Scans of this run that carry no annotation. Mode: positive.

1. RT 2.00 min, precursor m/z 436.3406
strong (>30%): 98.9840
medium (5-30%): 432.7502 324.9090 282.8831 239.9833 212.9444 210.9485 206.0829 194.2304 138.8974 128.9525 121.0632 106.8490
weak (<5%): 184.8557

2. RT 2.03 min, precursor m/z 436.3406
strong (>30%): 391.2604
medium (5-30%): 324.8707 322.9863
weak (<5%): 392.7537 389.9893

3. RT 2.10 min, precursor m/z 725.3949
strong (>30%): 708.5936 707.8654 707.0168 681.3899 680.6488 627.6992 540.5494 351.2747
medium (5-30%): 665.6733 662.7920 644.5283 639.7414 638.7468 617.2802

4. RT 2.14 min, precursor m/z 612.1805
strong (>30%): 357.0282 356.1080 355.1115
medium (5-30%): 595.1135 594.1320 578.9777 281.0305 221.0600
weak (<5%): 568.0024 548.8936 526.7872 341.2254 267.0125 223.0476

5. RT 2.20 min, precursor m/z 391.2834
strong (>30%): 279.0784 148.9518 113.0515
medium (5-30%): 261.0593 166.9657 71.0686

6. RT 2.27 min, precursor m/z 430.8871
strong (>30%): 320.9113 318.8874
medium (5-30%): 208.9107

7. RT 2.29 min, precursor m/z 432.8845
strong (>30%): 322.8438 320.8763
medium (5-30%): 318.8525 210.9295 208.8558

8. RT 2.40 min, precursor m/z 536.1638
strong (>30%): 344.9752 299.0609 281.0504 149.0445
medium (5-30%): 415.0346 359.0282 341.0170 326.9641 239.0943 225.0422 223.0628 221.0838 167.0548

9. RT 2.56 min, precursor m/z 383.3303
strong (>30%): 365.1245 284.7646
medium (5-30%): 342.0527 338.7658 337.8177 320.8754 267.1370 247.1366
weak (<5%): 366.0414 298.9976 286.1071 163.1246 149.0455

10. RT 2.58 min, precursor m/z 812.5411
strong (>30%): 725.5042 627.6057 605.6873 207.9868
medium (5-30%): 812.5525 796.3252 794.3552 749.4625 714.6487 642.5911 631.0143 606.4596 415.0460
weak (<5%): 499.2205

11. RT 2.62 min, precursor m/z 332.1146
strong (>30%): 290.2469
medium (5-30%): 287.0796 275.3387 248.1993

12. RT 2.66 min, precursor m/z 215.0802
strong (>30%): 117.0321
medium (5-30%): 198.1304 197.0656 169.1434 159.1838 141.0093 118.1217
weak (<5%): 158.0364 155.0792 147.1292 143.0055

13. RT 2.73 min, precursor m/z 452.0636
strong (>30%): 434.2628 309.0165
medium (5-30%): 443.6903 435.2111 433.4821 417.3780 407.3317 396.1722 395.2267 389.2813 361.2686 360.0052
weak (<5%): 432.2157

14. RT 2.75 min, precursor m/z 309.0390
strong (>30%): 291.0284 264.0311 166.0210
medium (5-30%): 281.1751 251.2033 250.1275 247.3125 246.0840 238.1130 233.1770 208.9621 193.1453 189.0427 175.1172

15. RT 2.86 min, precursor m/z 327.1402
strong (>30%): 309.2394 250.9472
medium (5-30%): 318.2238 310.1194 271.0264 268.9833 267.1028 265.2926 253.2037 221.0421 175.0223 133.0239 89.0981
weak (<5%): 239.0284

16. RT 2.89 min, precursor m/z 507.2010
strong (>30%): 489.2988 462.2855 444.2924
medium (5-30%): 498.4211 490.2810 472.1919 471.2699 461.4435 451.0625 434.2615 427.3170 426.2251 416.3124 389.2314

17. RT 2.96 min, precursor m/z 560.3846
strong (>30%): 543.3090 542.3326 515.3731
medium (5-30%): 551.7451 532.6160 528.3970 525.3565 497.2826 487.3392 479.4095 425.1110 292.0214 291.0926
weak (<5%): 235.1859

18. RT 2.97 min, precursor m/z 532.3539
strong (>30%): 431.2335 375.1710
medium (5-30%): 532.3535 487.2960
weak (<5%): 319.1084

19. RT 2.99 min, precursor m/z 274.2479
strong (>30%): 142.0696 139.0573
medium (5-30%): 219.0572 196.1115

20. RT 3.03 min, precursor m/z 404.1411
strong (>30%): 387.2797 386.0945 359.2602
medium (5-30%): 397.4278 372.1600 358.1370 357.1048 348.3264 341.1960 329.2606 317.0030 304.9994 267.8776 244.1173

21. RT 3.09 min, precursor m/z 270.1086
strong (>30%): 136.0614
medium (5-30%): 270.1086 138.0676 138.0640 137.0648

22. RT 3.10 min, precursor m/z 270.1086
strong (>30%): 136.9877 135.9751
medium (5-30%): 138.0647
weak (<5%): 252.1262

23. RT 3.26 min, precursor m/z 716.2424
strong (>30%): 136.0612 133.0853 103.0384
medium (5-30%): 674.1024 624.2370 527.5012 522.5591 419.7769 293.3457 267.9227 235.0653 206.1291 107.9004 95.8753

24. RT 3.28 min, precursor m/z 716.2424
strong (>30%): 267.9919
medium (5-30%): 707.9824 699.5481 698.4987 671.6417 664.0189
weak (<5%): 681.1832

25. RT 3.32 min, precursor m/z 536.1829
strong (>30%): 415.0362 299.0609 281.0506 149.0446
medium (5-30%): 448.1975 434.1829 433.1701 362.1601 359.0252 344.9756 268.1033 221.0825 181.0090 167.0560

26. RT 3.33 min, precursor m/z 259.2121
strong (>30%): 229.0943 228.0863 105.1101 104.1069
medium (5-30%): 227.0925 224.9780 176.9062 176.8142 158.8606 118.8818

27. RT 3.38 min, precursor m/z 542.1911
strong (>30%): 460.0704
medium (5-30%): 525.1633 482.0469 476.0292 442.2765 441.3263 423.3140 394.0530 378.0036 342.2284 341.3010 284.1429 274.0580 202.0887

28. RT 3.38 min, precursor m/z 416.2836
strong (>30%): 186.9947 169.9852 104.9920
medium (5-30%): 221.1100 202.9905 170.0201

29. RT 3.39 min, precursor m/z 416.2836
strong (>30%): 268.9443
medium (5-30%): 335.1566 334.0330 253.0674 252.0518
weak (<5%): 398.0467 280.0931

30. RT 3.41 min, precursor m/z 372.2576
strong (>30%): 356.1353 327.2010 260.2538
medium (5-30%): 355.4150 354.1671 328.1251 290.0369 284.1242 269.0448 259.1924 242.1914 147.1134 130.0893 129.0983

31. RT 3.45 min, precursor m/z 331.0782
strong (>30%): 271.0887 255.0010 253.0162
medium (5-30%): 287.0240 285.1793 265.1388 257.0523 256.0398 211.0658 196.9906 187.0195 176.9572 173.1980 144.9886

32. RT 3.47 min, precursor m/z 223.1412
strong (>30%): 223.1414
medium (5-30%): 182.8909
weak (<5%): 209.0101 206.1168 198.7812 187.1471 177.1604 149.0950 149.0222 144.0619 143.8238 121.0649 109.1007 95.0849

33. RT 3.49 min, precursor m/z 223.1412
strong (>30%): 207.0774 205.0604 177.0647
medium (5-30%): 206.2587 187.0643 167.1644 163.0915 149.1789 139.1185 135.1791 119.1015

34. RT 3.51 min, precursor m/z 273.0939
strong (>30%): 273.0910 142.0701 139.0574
medium (5-30%): 255.1731 252.8677 219.0542 164.9188 125.1348 114.8787 90.9250

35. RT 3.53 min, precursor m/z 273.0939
strong (>30%): 256.2464 255.1795 228.9284 201.1316
medium (5-30%): 245.2608 238.1573 199.0981 191.1564 189.2049 187.0978 186.0117 148.1747 129.0831 105.0608

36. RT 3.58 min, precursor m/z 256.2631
strong (>30%): 239.1924 238.2896
medium (5-30%): 240.0184 228.2894 224.2712 209.1501 203.1577 200.1420 196.1759 195.0435 174.0974 102.0853 100.0395
weak (<5%): 211.1236

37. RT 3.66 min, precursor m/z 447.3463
strong (>30%): 431.1115 289.0694 141.0768
medium (5-30%): 429.3680 307.1772 149.0859 99.0811
weak (<5%): 140.1581

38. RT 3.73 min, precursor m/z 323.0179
strong (>30%): 305.1619
medium (5-30%): 287.2840 263.2729 225.0386 210.9766 209.0081

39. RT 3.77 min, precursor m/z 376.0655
strong (>30%): 358.9750 340.9893
medium (5-30%): 313.1847 240.0225

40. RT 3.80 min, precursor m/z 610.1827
strong (>30%): 355.0689 299.0604 285.0089 221.0837 149.0445
medium (5-30%): 418.9935 400.9821 344.9754 281.0505 266.9964 239.0942 225.0419 167.0549

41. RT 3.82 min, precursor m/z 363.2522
strong (>30%): 319.1677 149.0227 137.0451
medium (5-30%): 360.1210 331.1741 314.3573 222.8667 222.1112 174.1496 146.9288 117.9464 112.0150 95.9895 90.9495

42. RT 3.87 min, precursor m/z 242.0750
strong (>30%): 224.0013
medium (5-30%): 224.9704 223.0471 206.9958 196.9889

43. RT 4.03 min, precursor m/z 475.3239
strong (>30%): 458.1963 457.1646
medium (5-30%): 458.8429 443.3128 430.3826 415.2729 391.0847 387.1562 372.2561 360.1647 304.1916
weak (<5%): 440.1960 254.2199 206.9001

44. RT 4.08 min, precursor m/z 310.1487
strong (>30%): 293.1285 292.1974 275.2143
medium (5-30%): 274.1672 265.1067 247.2013 233.1414
weak (<5%): 251.9265 223.1983 170.1251

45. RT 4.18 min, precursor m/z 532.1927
strong (>30%): 515.3798 239.9918
medium (5-30%): 523.8697 514.1376 487.2490
weak (<5%): 488.2538

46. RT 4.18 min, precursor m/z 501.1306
strong (>30%): 483.2249 263.0941 245.0835
medium (5-30%): 247.0979 246.0667 227.1169 219.0675

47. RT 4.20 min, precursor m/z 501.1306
strong (>30%): 483.2834 263.0772 262.0278

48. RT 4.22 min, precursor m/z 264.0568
strong (>30%): 246.1567
medium (5-30%): 247.1390 232.2113 163.9686 125.9957
weak (<5%): 157.9919

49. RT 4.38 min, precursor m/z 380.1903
strong (>30%): 362.1797 235.0803
medium (5-30%): 206.0539
weak (<5%): 157.1331

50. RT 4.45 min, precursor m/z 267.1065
strong (>30%): 267.1064 249.0960
medium (5-30%): 224.0644 206.0541 203.1174 180.0385 168.0386
weak (<5%): 250.0802 229.1332

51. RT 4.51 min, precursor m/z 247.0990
strong (>30%): 230.0603 229.1447 204.0337 191.2088 175.1155 173.1565 163.1657 149.1265 135.1571
medium (5-30%): 219.2254 218.1898 211.1182 205.1800 123.0962

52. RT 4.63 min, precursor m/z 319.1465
strong (>30%): 302.2695 301.2007 221.1003
medium (5-30%): 300.1780 276.0937 263.1765 261.1855 259.0639 249.1156 234.0842 222.1167 207.1016 189.1133 124.1290

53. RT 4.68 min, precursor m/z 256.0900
strong (>30%): 238.0531
medium (5-30%): 239.0927 237.0657 224.9982 220.0151 210.9955 206.9962
weak (<5%): 197.0332

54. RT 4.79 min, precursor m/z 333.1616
strong (>30%): 333.1595
medium (5-30%): 315.0140 221.1552
weak (<5%): 301.1867 297.0953 291.1703 289.1260 252.1805 248.2400 235.1777 219.1515 190.9663 150.9957 137.0462

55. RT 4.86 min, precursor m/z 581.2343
strong (>30%): 221.1102
medium (5-30%): 581.2388 525.1805 223.1073 128.9535
weak (<5%): 148.9167

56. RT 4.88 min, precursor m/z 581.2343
strong (>30%): 221.0397
medium (5-30%): 573.2054 563.4495 562.4334 545.1566 537.2802 535.9615 525.2057 518.2046 483.4135 441.1254

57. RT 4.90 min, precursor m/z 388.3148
strong (>30%): 233.0835 221.1105
medium (5-30%): 352.2462 204.0575 185.1651 138.1274 130.0316 128.9533
weak (<5%): 241.1597

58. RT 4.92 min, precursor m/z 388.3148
strong (>30%): 371.2496 370.1623 343.3080 330.2317
medium (5-30%): 353.2978 350.3360 325.2215 233.0329 221.1521 163.0959
weak (<5%): 356.2455

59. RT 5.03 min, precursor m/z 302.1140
strong (>30%): 285.3339 284.2112 257.0664 230.2194
medium (5-30%): 253.0532 239.0637 236.2271 229.1586 221.2501 186.2143 173.0292 171.9553 123.0980
weak (<5%): 300.0806

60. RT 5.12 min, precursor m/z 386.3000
strong (>30%): 350.2290 221.1100
medium (5-30%): 368.3362 364.8668 342.2798 224.0977 205.0374 194.1171 173.1971 141.1518 128.9527 109.0635 97.0644

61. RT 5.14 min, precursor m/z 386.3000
strong (>30%): 369.1720 368.2367 350.3819 341.2222
medium (5-30%): 358.3413 339.9869 328.2912 326.0908 324.2330 323.2781 269.1732 234.1039 233.2507 169.2194

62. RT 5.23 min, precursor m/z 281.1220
strong (>30%): 263.0807
medium (5-30%): 264.1580 235.1397
weak (<5%): 245.2752

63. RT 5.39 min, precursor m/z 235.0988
strong (>30%): 218.0680 217.1499 206.0708 189.1993 170.1312 152.0633 96.0431
medium (5-30%): 207.2279 204.2553 203.1386 200.7874 199.1572 175.1155 140.0783

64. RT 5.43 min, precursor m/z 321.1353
strong (>30%): 304.1889 303.0999 249.0381
medium (5-30%): 277.1419 276.2602 233.1177
weak (<5%): 259.1504

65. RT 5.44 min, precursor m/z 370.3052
strong (>30%): 328.0796 242.0956 224.0831 209.1531 195.0350 128.9530
medium (5-30%): 348.8280 341.3042 311.1818 287.2890 233.2840 178.1763 149.1310 120.1174

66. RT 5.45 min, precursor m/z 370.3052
strong (>30%): 352.2475 325.0454 307.1824
medium (5-30%): 353.2841 338.2421 335.3090 328.0894 325.8702 320.1855 312.0701 289.2502 284.8794 242.0922 240.1701

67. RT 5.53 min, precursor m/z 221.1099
strong (>30%): 204.1479 203.1720 175.1221
medium (5-30%): 192.9958 175.9116 171.1153 163.2125 161.1374 159.1614 125.1679 119.1276

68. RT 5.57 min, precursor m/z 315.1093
strong (>30%): 243.1576 225.1474 189.1115 171.1010
medium (5-30%): 269.1848 212.2017 203.0069 164.1913 154.1101 153.0905 144.0015 131.9557 128.0581 125.0954

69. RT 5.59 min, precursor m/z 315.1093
strong (>30%): 297.1741 243.1959
medium (5-30%): 298.0816 296.3139 283.3196 270.1401 255.1228 241.2590 225.1901 212.2118 203.0186 187.1016 171.2178 113.0978

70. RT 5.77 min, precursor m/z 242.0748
strong (>30%): 224.0397
medium (5-30%): 225.1045 187.0820 186.0570

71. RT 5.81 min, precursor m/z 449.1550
strong (>30%): 431.3024 393.0824
medium (5-30%): 432.3047 417.1465 413.2614 391.3694 329.1907 308.7843 265.1496 249.2053
weak (<5%): 414.1555 389.1227 319.1360 233.1013

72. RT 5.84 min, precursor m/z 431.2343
strong (>30%): 431.2351 98.9840
medium (5-30%): 221.1101
weak (<5%): 210.9494 208.9525 130.0318 119.0853

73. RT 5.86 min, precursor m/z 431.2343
strong (>30%): 431.2394 320.8785 318.8539
medium (5-30%): 413.2220 208.9180
weak (<5%): 221.1200 210.9898

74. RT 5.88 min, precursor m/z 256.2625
strong (>30%): 238.1035
medium (5-30%): 239.1198 228.2370 224.1693 220.1808 209.0180 193.2438 182.1522 181.1913 161.1026 139.1032 137.1160

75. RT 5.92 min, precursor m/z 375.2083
strong (>30%): 358.2569 357.1733 221.0737
medium (5-30%): 340.2117 339.1515 311.3035 310.1819 293.2775 292.2666 226.1393 210.2162 185.0084
weak (<5%): 231.1108

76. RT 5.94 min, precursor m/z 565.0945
strong (>30%): 342.0196 340.0238
medium (5-30%): 505.0754 394.0069

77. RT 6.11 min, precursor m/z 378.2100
strong (>30%): 361.1254 295.1117 251.1123 249.0225
medium (5-30%): 360.1465 208.0063 171.0959
weak (<5%): 294.1455

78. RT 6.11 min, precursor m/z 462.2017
strong (>30%): 403.7068 374.9262 359.0279 246.2951 207.0565 140.1454 128.9533 113.0590
medium (5-30%): 312.7685 156.1396

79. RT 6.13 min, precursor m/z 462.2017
strong (>30%): 445.2467 444.2451
medium (5-30%): 430.2159 427.2501 418.2648 417.1415 404.3031 399.4030 332.2325 309.3169 265.1089 223.9513
weak (<5%): 416.2893 193.1279

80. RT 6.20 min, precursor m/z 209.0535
strong (>30%): 191.1311 181.0044
medium (5-30%): 127.0788
weak (<5%): 165.1006 153.1559 141.0837 135.1489

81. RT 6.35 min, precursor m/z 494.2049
strong (>30%): 393.0845
medium (5-30%): 251.1861 248.8446 153.0253 98.0635

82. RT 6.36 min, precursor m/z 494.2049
strong (>30%): 476.1208 449.1949 238.0793
medium (5-30%): 477.3004 459.0671 434.2423 431.4619 409.1224 359.2560
weak (<5%): 450.0601 441.1851 366.1054 307.3131 281.1761

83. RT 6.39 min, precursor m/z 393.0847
strong (>30%): 393.0851 337.0230
medium (5-30%): 376.1673 375.2046
weak (<5%): 233.0836 163.0149

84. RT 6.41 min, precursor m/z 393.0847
strong (>30%): 375.1871
medium (5-30%): 376.1592 374.1569 336.9631

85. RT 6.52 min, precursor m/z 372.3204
strong (>30%): 356.0811 355.1669 354.2701 334.2226 327.1797 309.2673 296.2184 260.1685 259.1396
medium (5-30%): 314.2968 286.9533 241.1718 147.0544 129.0434

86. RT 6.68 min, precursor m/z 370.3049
strong (>30%): 334.2339
medium (5-30%): 328.0808 128.9531 121.9839 95.0855
weak (<5%): 260.3141 182.0399 170.8956 112.9492

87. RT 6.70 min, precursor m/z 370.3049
strong (>30%): 353.3217 352.2593 334.3124 325.2018
medium (5-30%): 335.2954 328.1137 312.2445 307.1745 294.3259 252.1845 241.9921 169.1240
weak (<5%): 314.3821 266.2593

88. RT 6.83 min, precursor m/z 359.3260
strong (>30%): 342.1798 341.1432 296.2347 294.1975 210.1082 185.0573
medium (5-30%): 324.2003 314.2255 312.3027 311.1817 293.2074 278.3057 277.3251 211.1144

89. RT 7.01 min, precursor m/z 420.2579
strong (>30%): 375.1710 215.0046
medium (5-30%): 403.1584 402.2339 357.3044 343.1800
weak (<5%): 411.7664 127.1375

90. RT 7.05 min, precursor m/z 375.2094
strong (>30%): 357.1562 343.1249 330.1736
medium (5-30%): 359.1527 358.2668 312.2766 292.2416 277.1200 270.2762 249.0656 233.1499 223.0933 221.1616 215.1314

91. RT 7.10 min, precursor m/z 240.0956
strong (>30%): 222.0364
medium (5-30%): 223.0345 221.0332 209.0335

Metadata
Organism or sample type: Mus musculus
Acquired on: LTQ Orbitrap Velos
Sample: material: brain cortex; method: LC-MS/MS lipidomics, positive mode, C18 150 mm; strain: C57BL/6J; extract: MPLEx chloroform/methanol, lipid phase; time: 1 days; treatment: West Nile virus E218A mutant
Data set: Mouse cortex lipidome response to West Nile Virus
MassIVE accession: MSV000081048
